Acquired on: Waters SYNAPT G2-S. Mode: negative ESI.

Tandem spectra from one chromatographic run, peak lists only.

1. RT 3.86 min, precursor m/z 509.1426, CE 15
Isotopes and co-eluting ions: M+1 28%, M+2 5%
TALL at m/z 100.0058 120.0169 174.9596 265.0579 265.0639 267.1187 267.1246.
MEDIUM at m/z 85.0284 145.0597 155.0715 164.1436 197.0649 198.0820 212.0415 215.9729 219.0634 222.0717 240.7278 243.0748 244.0826 266.0395 271.0920 327.0253 334.0345 373.0351 376.9882 396.1714 463.1091.

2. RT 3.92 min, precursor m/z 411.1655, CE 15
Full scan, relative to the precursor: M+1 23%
TALL at m/z 85.0288 107.0382 147.0826 188.0104 209.0821 215.1033 234.1127 244.1078 271.7076 275.0593 286.1397 333.1476 335.1313 345.1510 346.1538 347.1107 397.1395.
MEDIUM at m/z 167.1090 203.1268 207.0759 207.7793 222.0359 235.0919 259.0356 293.0851 317.2242 321.0634 398.1452.

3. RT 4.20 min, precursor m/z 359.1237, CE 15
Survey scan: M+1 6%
TALL at m/z 183.1030.
MEDIUM at m/z 79.9565 137.0979 139.1130 175.0201 184.1069 185.1161 187.1327 220.0299 278.1183 283.0568 288.0871 292.1273 296.1157 307.7820 315.0278 315.1359.
SHORT at m/z 113.0249 209.0698 230.0525 314.6945 314.7183 316.0604.

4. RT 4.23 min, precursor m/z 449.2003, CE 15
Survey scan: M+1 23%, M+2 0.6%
TALL at m/z 113.0238 175.0922 259.1319 333.9742 449.1992.
MEDIUM at m/z 99.9243 139.1152 167.0210 177.0503 179.1422 220.1014 221.9261 230.2623 231.9731 239.1151 248.0395 249.2990 259.0593 267.0549 274.1738 275.1224 277.1466 335.6991 355.1542 385.9343 403.0843 404.0188 431.1850.

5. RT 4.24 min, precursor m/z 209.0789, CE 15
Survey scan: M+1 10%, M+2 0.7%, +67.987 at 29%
TALL at m/z 102.9521 141.0914 156.0811 163.0391 163.0727 165.0912 192.0710 209.0807.
MEDIUM at m/z 194.9662.

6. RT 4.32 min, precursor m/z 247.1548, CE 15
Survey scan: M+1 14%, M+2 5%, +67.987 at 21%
TALL at m/z 110.9884 116.9292 119.0480 119.0856 126.0562 143.1121 155.9152 165.0562 174.0700 187.8461 204.9170 229.8501.

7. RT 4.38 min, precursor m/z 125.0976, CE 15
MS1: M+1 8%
TALL at m/z 60.1074.

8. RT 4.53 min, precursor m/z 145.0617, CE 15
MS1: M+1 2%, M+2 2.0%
TALL at m/z 62.0790.

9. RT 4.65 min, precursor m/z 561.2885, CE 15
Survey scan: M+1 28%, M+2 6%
TALL at m/z 269.1504.
MEDIUM at m/z 127.0523 140.1072 145.0620 207.1500 251.1411 270.1546 561.2883.

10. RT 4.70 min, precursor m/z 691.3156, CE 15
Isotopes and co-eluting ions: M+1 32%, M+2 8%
TALL at m/z 345.1551.
MEDIUM at m/z 346.1579.

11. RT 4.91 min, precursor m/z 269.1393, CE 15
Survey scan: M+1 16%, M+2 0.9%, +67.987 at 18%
TALL at m/z 101.0733 121.0636 124.0535 127.0510 135.0819 149.0996 154.0694 178.0611 201.1143 209.1582 211.8800 221.1192 263.7550.

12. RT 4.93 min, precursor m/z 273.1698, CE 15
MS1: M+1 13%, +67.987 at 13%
TALL at m/z 73.0302 106.9813 158.0461 160.9325 165.1252 185.1554 189.9727 213.8524.
